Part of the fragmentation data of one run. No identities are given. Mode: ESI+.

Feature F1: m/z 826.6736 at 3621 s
S (> 20 %): 184.0735 185.0772
M (5–20 %): 120.9663 164.0086 186.0780 487.2214 685.5537 783.5308
W (≤ 5 %): 124.9999 222.0144 335.3314

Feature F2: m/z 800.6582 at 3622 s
S (> 20 %): 183.9486 659.6412
M (5–20 %): 184.9394 757.5876 782.6940
W (≤ 5 %): 185.9362 658.7590 740.5891 741.7458 781.9468

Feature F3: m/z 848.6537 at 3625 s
S (> 20 %): 184.0737 848.6600
W (≤ 5 %): 125.0001 185.0773

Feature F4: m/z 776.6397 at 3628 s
S (> 20 %): 184.0219
M (5–20 %): 184.9391
W (≤ 5 %): 185.9502 652.6335 733.5435

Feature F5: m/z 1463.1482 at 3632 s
S (> 20 %): 340.3900 392.3704 393.4108 590.9443 591.7266 729.9629 730.7933 731.8180 732.7935 733.6884 788.6761 874.6882 982.8922 983.9968 1013.8282 1026.2355 1124.8063 1181.8730 1273.1697 1289.0215 1322.7579 1445.4283

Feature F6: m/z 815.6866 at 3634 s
S (> 20 %): 183.9771 184.9788 797.7713
M (5–20 %): 185.9883
W (≤ 5 %): 797.0621

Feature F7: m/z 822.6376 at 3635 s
S (> 20 %): 184.0736 822.6439
M (5–20 %): 763.5615

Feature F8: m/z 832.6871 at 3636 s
S (> 20 %): 184.0166 386.3356 418.3719 446.4025 447.4347 448.4252 633.6996 647.6858 691.7148 773.6953 814.8237
M (5–20 %): 184.9539 385.3120 387.3405 415.4316 589.7572 670.7238 772.6232 774.7851 803.1414 803.8515 814.0920

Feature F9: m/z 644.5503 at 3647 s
S (> 20 %): 626.6263
M (5–20 %): 262.1865 614.6226
W (≤ 5 %): 382.4119 627.6216

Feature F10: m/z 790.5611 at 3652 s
S (> 20 %): 183.9656 184.9614 747.6144
M (5–20 %): 605.6221 731.5735
W (≤ 5 %): 185.9558 649.5986 771.7919 772.6937

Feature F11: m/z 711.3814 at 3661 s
S (> 20 %): 319.3462 337.3563 340.0158 565.6467 587.6343 591.6661 612.6711 613.7022 693.8066 694.4584
M (5–20 %): 264.3337 311.2889 442.4514 564.7102 590.6854 692.8511
W (≤ 5 %): 336.3862 441.2521 566.6376 586.5989 651.7248 670.1995

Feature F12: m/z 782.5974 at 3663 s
S (> 20 %): 146.9820 184.0734 577.5164 599.5007 723.4893
M (5–20 %): 264.2687 322.3471 323.3521 361.2738 362.2780 363.2806 393.3362 421.3283 467.2523 782.5953
W (≤ 5 %): 93.0698 95.0853 121.1015 164.0088 324.3543 420.3254 422.3333

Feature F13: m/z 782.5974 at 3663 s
S (> 20 %): 362.3395 390.3457 420.3983 421.4050 422.3831 723.6096 764.7147
M (5–20 %): 361.3514 363.3528 393.4089 599.6256 641.7317 763.7473
W (≤ 5 %): 184.0228 418.3967 444.4181 602.7107 722.7843 738.6802

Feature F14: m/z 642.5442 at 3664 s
S (> 20 %): 385.3098 625.6370
M (5–20 %): 240.2628 293.2378 295.2398 311.3686 313.2859 624.9504
W (≤ 5 %): 269.2370 309.3085 369.3445 533.6674 607.6088

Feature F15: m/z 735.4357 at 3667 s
S (> 20 %): 322.0338 361.4003 379.3907 718.4731
M (5–20 %): 184.0105 589.6661 592.6900 593.6994 594.6811 611.6143 615.7247 637.6622 717.6817
W (≤ 5 %): 371.0886 495.4199 716.7966

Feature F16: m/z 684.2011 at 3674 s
S (> 20 %): 149.0453 221.0850 225.0435 341.0186 355.0710 359.0295 429.0896
M (5–20 %): 147.0661 207.0329 223.0644 239.0957 266.9997 281.0520 285.0106 299.0625 400.9855 418.9966 475.0046
W (≤ 5 %): 167.0560 295.1039 415.0379 489.0573

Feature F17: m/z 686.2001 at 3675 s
S (> 20 %): 149.0452 221.0849 223.0802 225.0434 239.0955 281.0516 341.0184 342.0188 343.0164 355.0707 356.0711 357.0684 359.0294 360.0299 361.0268 402.9828 429.0895 430.0902 431.0876
M (5–20 %): 222.0855 285.0102 299.0623

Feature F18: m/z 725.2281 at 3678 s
S (> 20 %): 361.3627 364.2591 365.3265 627.7219 666.5284 681.5541 682.5714 706.6653 707.6182
M (5–20 %): 362.3041 577.7139 578.7977 579.7263 583.6154 600.6551 601.6929 665.6591 667.5622 680.9249 708.7053
W (≤ 5 %): 425.3113 669.5509

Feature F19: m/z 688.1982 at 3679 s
S (> 20 %): 149.0451 221.0848 223.0805 225.0433 341.0179 342.0186 343.0158 344.0163 345.0140 355.0707 356.0710 357.0677 358.0688 359.0374 359.0598 360.0293 361.0265 362.0267 363.0241 431.0869 432.0869 433.0858

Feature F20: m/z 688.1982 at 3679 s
S (> 20 %): 430.1227 431.1241 432.1246 433.1017
M (5–20 %): 341.0392 342.0974 343.0189 344.0249 345.0288 355.1029 356.0946 357.0775 358.0839 359.0870 429.1326 671.7143
W (≤ 5 %): 221.0444 223.0369 360.9941 363.1590 447.2531 449.1762

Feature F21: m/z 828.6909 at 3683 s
S (> 20 %): 120.9663 184.0735
M (5–20 %): 125.0001 164.0085 185.0773 335.3313
W (≤ 5 %): 93.0697 95.0854 107.0854 109.1010 121.1014 135.1171 145.9982 176.9923 186.0777 489.2394 648.6303 687.5700

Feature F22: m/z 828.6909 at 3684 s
S (> 20 %): 666.7027 785.6442
M (5–20 %): 184.0258 442.3518 629.6646 687.6658 705.6771 810.7678
W (≤ 5 %): 507.3204 648.7382 769.6393

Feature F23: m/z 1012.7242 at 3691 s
S (> 20 %): 1012.7294
M (5–20 %): 850.6757 851.6797
W (≤ 5 %): 852.6864

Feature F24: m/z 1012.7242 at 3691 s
S (> 20 %): 850.8856 851.8561

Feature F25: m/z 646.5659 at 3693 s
S (> 20 %): 266.2845 628.6032
M (5–20 %): 262.2523 264.2684 282.2787 284.2956 288.2408 600.6077
W (≤ 5 %): 95.0853 109.1014 111.1166 117.1578 232.0190 252.2700 280.2642 287.2392 325.7628 341.3055 342.3091 618.6132

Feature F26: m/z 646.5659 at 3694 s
S (> 20 %): 628.6714
M (5–20 %): 266.3037 629.6238
W (≤ 5 %): 282.2253 283.2329 287.2975 341.3152 361.3497 362.2449 363.3394 388.3138 389.3468 591.5076 600.7546 611.6640 616.6585

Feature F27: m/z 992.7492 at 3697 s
S (> 20 %): 659.6335 810.6135 932.7134 974.9164 975.7996
M (5–20 %): 309.2600 507.5674 564.7383 596.4484 627.5676 631.4527 635.7264 645.6639 649.6274 811.5865 812.6968 838.7913 917.2652 933.8364 939.8820 957.8879 970.4562

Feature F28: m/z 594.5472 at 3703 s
S (> 20 %): 576.5931 577.6541
M (5–20 %): 309.3402 310.3162 328.4044 337.3533 338.3629
W (≤ 5 %): 282.3272 295.3134 311.3104 324.3470 327.3487 366.4510 534.5887 536.5614 558.6332

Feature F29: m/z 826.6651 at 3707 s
S (> 20 %): 184.0269 685.7466
M (5–20 %): 185.0357 627.6539 725.6024 767.6931
W (≤ 5 %): 221.9727 766.7468 783.7416

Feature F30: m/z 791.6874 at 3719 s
S (> 20 %): 183.9830 184.9647
M (5–20 %): 185.9666 606.6371 666.7526 667.7079 773.7047 791.6826
W (≤ 5 %): 650.6965 731.5477 732.6223 772.7654

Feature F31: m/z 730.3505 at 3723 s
S (> 20 %): 339.2899 730.3531
M (5–20 %): 184.0734 294.3160 367.3208 392.2931
W (≤ 5 %): 95.0853 97.1011 109.1014 121.1014 135.1171 247.2423 265.2538 364.2621

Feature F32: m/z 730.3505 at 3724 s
S (> 20 %): 339.2833 392.3193
M (5–20 %): 364.2798 367.3278 712.6279
W (≤ 5 %): 391.7028 711.5725

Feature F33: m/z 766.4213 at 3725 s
S (> 20 %): 184.0736
M (5–20 %): 120.9663 146.9821 164.0086 294.3160 295.3194
W (≤ 5 %): 95.0855 97.1012 109.1012 121.1013 125.0000 135.1170 185.0775 186.0777 279.2686 321.3145 322.3469 323.3509 668.4719

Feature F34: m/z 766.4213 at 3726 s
S (> 20 %): 184.0284 707.6084 723.6464
M (5–20 %): 625.6851 641.7016 642.7319 668.6207 706.7837 748.8686
W (≤ 5 %): 164.0629 294.3430 323.3813 406.4170 428.3998 526.4916 583.6395 603.7804 619.7518 643.6356 708.8998 747.8566 749.7397

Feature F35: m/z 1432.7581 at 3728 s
S (> 20 %): 604.4322 608.9282 795.0106 798.6899 803.6458 956.7172 1022.6217 1048.8790 1058.2928 1068.8787 1073.0217 1092.9475 1161.7484 1179.3160 1239.3782 1272.8740 1282.9893 1295.3845 1349.6145 1351.8795 1388.9646 1400.2079

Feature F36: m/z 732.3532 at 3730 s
S (> 20 %): 184.0737
M (5–20 %): 732.3559
W (≤ 5 %): 125.0005

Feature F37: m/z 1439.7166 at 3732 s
S (> 20 %): 624.5814 796.7872 816.8529 831.7550 836.9121 839.0273 840.6135 849.9641 974.1859 1136.3750 1163.9518 1266.0128 1276.9900 1347.9569 1351.5011 1352.3788 1355.0259 1381.1313 1388.4938 1410.0591 1421.0529 1422.3322

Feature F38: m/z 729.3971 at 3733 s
S (> 20 %): 340.3557 342.2010 351.3901 353.4002 393.4378 670.7466 710.9150 711.9029 712.6641
M (5–20 %): 237.2173 333.6532 339.3655 343.0216 392.4790 455.7606 531.8639 552.5805 615.6140 641.6912 645.6693 669.5572 686.0727

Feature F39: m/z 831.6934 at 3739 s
S (> 20 %): 183.9507 788.6298 813.7519
M (5–20 %): 669.7186 787.6255
W (≤ 5 %): 414.2466 668.7278 690.6604 708.7534

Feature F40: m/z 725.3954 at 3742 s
S (> 20 %): 333.3604 339.9997 351.3622 708.3159
W (≤ 5 %): 237.2361 364.3157 706.5781

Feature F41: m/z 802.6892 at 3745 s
S (> 20 %): 184.0411
M (5–20 %): 185.0362 661.7325 759.6390 783.8389 784.8075

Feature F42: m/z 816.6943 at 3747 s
S (> 20 %): 184.0073 655.7343
M (5–20 %): 184.9731 654.6885 758.6165 774.6172 799.8473
W (≤ 5 %): 186.0417 632.7357 637.8212 676.8124 757.8301

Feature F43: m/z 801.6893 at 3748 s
S (> 20 %): 184.0581 660.7427
M (5–20 %): 783.8485
W (≤ 5 %): 185.0206 659.7350

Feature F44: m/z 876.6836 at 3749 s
S (> 20 %): 184.0736 876.6917
W (≤ 5 %): 125.0001 185.0773

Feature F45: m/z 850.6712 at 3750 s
S (> 20 %): 184.0737 850.6750
M (5–20 %): 125.0001
W (≤ 5 %): 185.0773

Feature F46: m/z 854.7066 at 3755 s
S (> 20 %): 184.0736 671.6152 795.6083
M (5–20 %): 185.0772 186.0779 670.6110
W (≤ 5 %): 125.0003 146.9822 794.6086

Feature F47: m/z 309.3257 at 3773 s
S (> 20 %): 255.1874 267.1135 291.2583
M (5–20 %): 137.0408 167.1747 169.1272 181.1533 208.0241 215.1991 227.0991 230.2937 233.1153 245.2885 249.0588 251.1956 266.1261 300.6844
W (≤ 5 %): 85.0890 119.0584 149.0849 253.1539 273.3260

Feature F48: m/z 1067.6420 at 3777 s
S (> 20 %): 843.3948 844.3980 899.4578 900.4597 955.5203 956.5220
M (5–20 %): 787.3320 788.3358 1011.5817 1012.5863

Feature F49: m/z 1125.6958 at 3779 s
S (> 20 %): 1067.7422 1107.1628 1107.9794
M (5–20 %): 499.2711 508.2570 532.6056 542.4143 825.8843 844.9348 869.6302 906.8806 963.8715 1011.7448 1052.2244 1064.1948 1065.2966 1066.1230 1066.8650 1068.8286 1089.3341 1108.9127 1116.9641

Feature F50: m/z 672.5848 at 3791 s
S (> 20 %): 262.2531 264.2698 290.2848 292.2993 310.3114 654.6206
M (5–20 %): 129.8736 133.0855 163.0921 189.2363 206.8187 308.2923 321.2713 379.3626 608.6249

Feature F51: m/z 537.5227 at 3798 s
S (> 20 %): 141.1166 155.0970 225.2330 263.2389 281.1942 297.2430
M (5–20 %): 99.0318 113.0232 123.0091 127.0081 136.9665 151.0389 169.0455 179.1434 183.1773 239.1688 257.1653 282.2233 519.5071 520.3530
W (≤ 5 %): 351.3442 518.5691

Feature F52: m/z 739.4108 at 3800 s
S (> 20 %): 340.0140 347.3720 365.3609 722.2162
M (5–20 %): 593.6927 614.6929 619.7028 640.6317 641.7344
W (≤ 5 %): 592.7715 615.6855 618.6733 720.6827

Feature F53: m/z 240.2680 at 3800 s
S (> 20 %): 57.0726 71.0940 83.0734 97.0381 222.1826
M (5–20 %): 55.0394 139.1661 141.1234 156.0921 180.2064 181.1848 182.1727 196.2270 198.2272 223.2226
W (≤ 5 %): 81.0492 95.1188 108.0695 109.0083 166.1167 197.1747 212.2639

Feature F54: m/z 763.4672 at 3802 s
S (> 20 %): 184.0004 322.0428 389.4450 407.4730 621.6985
M (5–20 %): 185.0232 406.8582 578.6598 617.7737 620.7421 622.7042 639.6474 643.7471 665.6955 744.7141 745.9100 746.5607
W (≤ 5 %): 186.0197 495.3754 619.8082 663.5291 664.6424

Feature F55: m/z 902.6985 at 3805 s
S (> 20 %): 183.9723 842.6797
M (5–20 %): 592.5904 841.6935 843.6841 845.6157 846.5264 884.0087 884.9969
W (≤ 5 %): 520.5731 550.4360 717.8199 719.7366 761.5801 844.6546 885.8598

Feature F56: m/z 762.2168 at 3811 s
S (> 20 %): 184.0734
M (5–20 %): 149.0450 151.0417 185.0770 221.0845 223.0806 225.0430 281.0513 282.0519 283.0485 299.0621 300.0627 301.0595 341.0186 343.0159 357.0677 359.0309 361.0267 417.0354 418.0353
W (≤ 5 %): 342.0188 360.0298

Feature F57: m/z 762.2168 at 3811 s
S (> 20 %): 184.0288 281.0613 282.0479 283.0427 284.0426 285.0549 301.0235 343.0712 430.1693 431.1778 432.1586 433.1569 504.2004 505.1974 506.2046 507.1710 620.7283
M (5–20 %): 185.0087 299.0462 357.1240 417.1316 429.1951

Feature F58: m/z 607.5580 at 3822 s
S (> 20 %): 247.2047 265.2357 266.2250 267.2323 268.2449 323.3677 588.6492 589.6409
M (5–20 %): 135.0305 149.0561 151.0704 165.1043 248.2135 249.1978 250.2831 264.2545 309.3267 321.2741 322.2955 341.3406 342.2958 532.5646

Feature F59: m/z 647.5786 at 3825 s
S (> 20 %): 361.3248 629.6307 630.6993
M (5–20 %): 151.0388 264.3084 268.2574 269.3091 342.3331 362.3753 363.3151 407.4103 479.4982 585.4826 587.6649 589.3937 591.4560 611.7370 615.7282 617.7686 628.7604
W (≤ 5 %): 576.5697 612.7495

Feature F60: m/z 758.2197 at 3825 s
S (> 20 %): 149.0450 184.0735 221.0846 225.0430 281.0515 299.0620 339.2898 341.0180 355.0703 359.0291 367.3210 395.3521 415.0374 429.0890
M (5–20 %): 147.0658 207.0330 239.0956 344.9763 392.2928 420.3238 475.0048 503.1080

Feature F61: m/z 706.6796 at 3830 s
S (> 20 %): 184.0736 453.2196 454.2234 579.3607 580.3641
M (5–20 %): 185.0774 327.0787 328.0822
W (≤ 5 %): 264.2690 310.3105

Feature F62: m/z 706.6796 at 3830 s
S (> 20 %): 579.4722 580.4689
M (5–20 %): 183.9814 453.4048 454.2832 607.6906 630.7154 648.7581 688.7556 689.7550
W (≤ 5 %): 565.6697 581.3889 646.6701 687.9314

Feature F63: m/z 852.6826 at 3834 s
S (> 20 %): 183.9877 792.7220 793.7036
M (5–20 %): 711.7368 791.8403 808.7017
W (≤ 5 %): 566.6284 646.7280 668.7253 669.7139 710.7260 809.7133 834.8688

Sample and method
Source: Homo sapiens
Acquired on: LTQ Orbitrap Velos
Preparation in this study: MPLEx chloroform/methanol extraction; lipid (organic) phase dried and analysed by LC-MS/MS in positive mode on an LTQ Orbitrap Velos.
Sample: method: lipidomics, positive mode; time: 24 hours; material: Calu-3 2B4 cells; treatment: MERS-CoV delta35 mutant infection
Project: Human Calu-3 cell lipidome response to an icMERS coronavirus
